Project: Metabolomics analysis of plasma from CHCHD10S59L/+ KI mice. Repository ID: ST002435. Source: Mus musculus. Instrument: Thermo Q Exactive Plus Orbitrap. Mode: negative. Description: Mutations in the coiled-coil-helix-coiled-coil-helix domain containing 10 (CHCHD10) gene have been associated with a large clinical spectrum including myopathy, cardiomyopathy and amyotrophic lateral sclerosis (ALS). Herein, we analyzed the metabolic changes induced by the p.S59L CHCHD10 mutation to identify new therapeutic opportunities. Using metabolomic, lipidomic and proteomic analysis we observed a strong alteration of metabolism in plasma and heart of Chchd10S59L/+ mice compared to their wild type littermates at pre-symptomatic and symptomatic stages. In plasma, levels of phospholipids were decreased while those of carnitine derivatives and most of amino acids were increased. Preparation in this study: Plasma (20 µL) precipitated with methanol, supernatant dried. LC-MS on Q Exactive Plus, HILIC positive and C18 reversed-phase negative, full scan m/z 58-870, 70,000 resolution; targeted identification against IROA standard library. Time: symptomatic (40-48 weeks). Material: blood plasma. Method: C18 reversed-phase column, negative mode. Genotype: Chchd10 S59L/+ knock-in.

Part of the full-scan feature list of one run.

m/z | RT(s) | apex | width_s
271.119 | 633 | 1.5e6 | 3
228.160 | 633 | 1.1e7 | 3
296.148 | 633 | 1.2e6 | 3
283.156 | 635 | 1.8e6 | 4
287.151 | 641 | 3.1e6 | 3
168.989 | 644 | 3.4e7 | 6
212.979 | 644 | 1.4e7 | 6
173.118 | 644 | 9.4e5 | 4
283.156 | 645 | 1.3e6 | 4
215.129 | 646 | 5.4e7 | 3
237.111 | 646 | 1.2e7 | 4
305.099 | 646 | 2.7e6 | 4
373.086 | 646 | 1.1e6 | 4
265.148 | 647 | 3.9e6 | 66
321.044 | 651 | 3.2e6 | 9
361.203 | 651 | 1.0e6 | 3
199.134 | 652 | 3.1e6 | 3
201.149 | 654 | 8.9e5 | 3
227.129 | 655 | 2.7e6 | 4
391.213 | 656 | 4.1e6 | 3
297.171 | 657 | 1.6e6 | 4
242.176 | 657 | 8.1e7 | 3
310.164 | 657 | 9.8e6 | 3
378.152 | 657 | 2.3e6 | 3
342.102 | 657 | 9.5e5 | 3
287.151 | 659 | 1.0e6 | 3
211.134 | 661 | 1.3e6 | 4
253.145 | 662 | 1.2e6 | 3
301.166 | 662 | 2.5e6 | 3
304.214 | 663 | 1.9e6 | 4
229.145 | 663 | 1.2e6 | 4
272.187 | 663 | 2.0e6 | 4
369.229 | 664 | 1.4e6 | 11
191.107 | 669 | 8.9e5 | 3
229.145 | 669 | 1.6e7 | 3
251.127 | 669 | 3.8e6 | 3
319.114 | 670 | 9.5e5 | 3
301.166 | 670 | 2.6e6 | 3
329.234 | 671 | 1.8e6 | 9
661.172 | 671 | 1.3e6 | 7
660.169 | 673 | 3.1e6 | 7
187.133 | 673 | 1.1e6 | 3
506.197 | 675 | 1.6e6 | 3
420.251 | 675 | 4.9e6 | 3
374.245 | 675 | 1.8e6 | 3
311.187 | 675 | 1.3e6 | 5
211.134 | 676 | 9.1e5 | 3
215.165 | 677 | 4.6e6 | 3
256.192 | 678 | 1.0e6 | 3
239.129 | 679 | 4.1e6 | 3
195.139 | 679 | 1.1e6 | 3
307.117 | 679 | 9.6e5 | 3
337.164 | 681 | 3.3e6 | 3
405.151 | 681 | 9.4e5 | 3
315.182 | 681 | 1.4e7 | 3
293.177 | 682 | 4.8e7 | 3
361.164 | 682 | 7.8e6 | 3
236.105 | 682 | 4.6e6 | 3
221.154 | 682 | 2.7e6 | 3
429.151 | 682 | 2.2e6 | 3
220.146 | 682 | 1.2e6 | 3
224.165 | 686 | 2.1e6 | 3
299.187 | 686 | 1.1e6 | 3
194.082 | 688 | 6.3e6 | 3
243.160 | 689 | 1.9e7 | 3
265.143 | 689 | 4.0e6 | 3
333.130 | 689 | 1.2e6 | 3
325.203 | 690 | 1.7e6 | 4
329.198 | 690 | 1.1e6 | 6
255.160 | 692 | 1.7e6 | 3
453.287 | 694 | 4.1e6 | 5
475.269 | 694 | 1.1e6 | 5
227.165 | 694 | 1.5e6 | 4
270.208 | 696 | 2.7e6 | 3
229.181 | 697 | 9.1e5 | 3
241.181 | 697 | 1.2e6 | 3
329.198 | 698 | 1.8e6 | 4
451.271 | 698 | 1.5e6 | 3
213.149 | 700 | 9.6e5 | 6
316.250 | 703 | 1.0e6 | 3
431.185 | 704 | 2.2e6 | 3
329.198 | 705 | 1.5e6 | 3
343.213 | 706 | 2.1e6 | 4
241.181 | 706 | 9.4e5 | 3
257.176 | 707 | 7.3e6 | 3
279.158 | 707 | 1.9e6 | 3
387.287 | 707 | 4.4e6 | 4
311.223 | 711 | 1.1e6 | 4
241.181 | 713 | 8.9e5 | 6
287.223 | 713 | 3.6e6 | 3
343.213 | 714 | 8.7e6 | 3
243.197 | 714 | 4.0e6 | 4
365.195 | 715 | 2.2e6 | 3
215.165 | 717 | 1.4e6 | 3
233.155 | 720 | 3.4e6 | 3
239.165 | 721 | 2.6e6 | 3
311.223 | 721 | 1.4e6 | 4
357.229 | 721 | 2.4e6 | 4
287.223 | 721 | 4.2e6 | 3
313.239 | 722 | 3.2e6 | 5
283.192 | 724 | 2.3e6 | 3
271.192 | 725 | 4.3e6 | 3
293.174 | 725 | 1.1e6 | 3
279.197 | 726 | 6.3e6 | 3
347.185 | 726 | 1.6e6 | 3
340.250 | 726 | 1.1e6 | 3
297.153 | 728 | 1.3e6 | 61
277.145 | 728 | 1.3e6 | 3
407.281 | 729 | 2.9e6 | 3
453.287 | 729 | 1.7e6 | 3
475.268 | 729 | 1.0e6 | 3
269.213 | 730 | 3.5e6 | 4
315.254 | 731 | 2.8e6 | 3
357.229 | 732 | 9.0e5 | 4
257.213 | 734 | 1.1e6 | 5
371.245 | 740 | 9.7e5 | 5
373.166 | 741 | 1.6e6 | 3
315.254 | 742 | 3.2e6 | 3
241.181 | 743 | 3.2e6 | 3
285.208 | 744 | 4.0e6 | 3
307.190 | 744 | 1.3e6 | 3
269.213 | 744 | 1.4e6 | 7
309.175 | 746 | 1.2e7 | 31
377.162 | 746 | 1.4e6 | 29
250.145 | 748 | 2.7e6 | 3
295.228 | 748 | 3.0e6 | 4
310.178 | 748 | 1.8e6 | 32
415.318 | 749 | 1.8e6 | 4
271.228 | 750 | 5.6e6 | 5
371.244 | 750 | 3.5e6 | 3
339.216 | 750 | 1.0e6 | 5
514.285 | 751 | 6.0e6 | 7
582.273 | 751 | 9.5e5 | 7
295.228 | 754 | 4.5e6 | 3
117.918 | 757 | 9.7e5 | 4
236.096 | 759 | 2.3e6 | 11
117.918 | 759 | 9.3e5 | 3
387.182 | 760 | 1.8e6 | 3
271.228 | 760 | 1.8e6 | 3
243.197 | 760 | 1.5e6 | 3
311.223 | 761 | 6.2e6 | 3
333.205 | 761 | 1.7e6 | 3
512.269 | 761 | 1.5e6 | 7
117.918 | 761 | 9.7e5 | 2
299.223 | 764 | 1.4e6 | 3
455.204 | 765 | 2.4e6 | 3
343.228 | 765 | 1.2e6 | 3
523.191 | 765 | 1.0e6 | 3
387.216 | 766 | 7.7e6 | 3
319.228 | 766 | 4.3e7 | 3
271.228 | 767 | 9.3e5 | 4
391.286 | 768 | 2.0e6 | 3
117.918 | 769 | 1.0e6 | 6
297.244 | 770 | 5.5e6 | 7
365.231 | 770 | 9.9e5 | 7
117.918 | 771 | 1.0e6 | 2
446.907 | 772 | 1.1e6 | 101
297.186 | 772 | 3.2e6 | 3
117.918 | 773 | 1.0e6 | 2
295.228 | 773 | 9.4e5 | 6
586.316 | 777 | 1.1e6 | 6
452.924 | 777 | 1.1e6 | 93
354.204 | 779 | 1.3e6 | 27
117.918 | 779 | 1.1e6 | 6
353.201 | 780 | 6.7e6 | 28
117.918 | 780 | 1.0e6 | 1
117.918 | 781 | 1.1e6 | 1
378.919 | 782 | 1.9e6 | 115
117.918 | 783 | 1.0e6 | 2
538.316 | 784 | 4.1e6 | 8
384.936 | 784 | 1.6e6 | 104
257.213 | 784 | 1.2e6 | 3
242.944 | 785 | 3.6e6 | 155
539.319 | 785 | 1.2e6 | 8
117.918 | 785 | 1.2e6 | 2
313.239 | 786 | 2.5e6 | 3
117.918 | 787 | 1.1e6 | 2
632.319 | 789 | 9.5e5 | 6
564.331 | 790 | 5.8e6 | 6
399.276 | 790 | 1.7e6 | 3
612.332 | 790 | 1.0e6 | 5
117.918 | 790 | 1.3e6 | 3
269.213 | 790 | 9.9e5 | 3
299.260 | 792 | 1.2e6 | 9
524.279 | 793 | 8.0e6 | 3
592.267 | 793 | 1.3e6 | 3
500.279 | 794 | 7.2e6 | 3
476.279 | 794 | 5.8e6 | 3
544.267 | 794 | 9.7e5 | 4
568.267 | 794 | 1.2e6 | 3
117.918 | 795 | 1.4e6 | 3
397.227 | 796 | 2.9e6 | 26
612.332 | 799 | 8.9e6 | 6
680.319 | 799 | 1.3e6 | 6
588.331 | 800 | 1.2e7 | 7
656.319 | 800 | 1.5e6 | 8
529.282 | 801 | 6.2e6 | 3
68.994 | 801 | 1.5e6 | 218
564.331 | 802 | 5.5e7 | 8
487.292 | 802 | 8.3e6 | 3
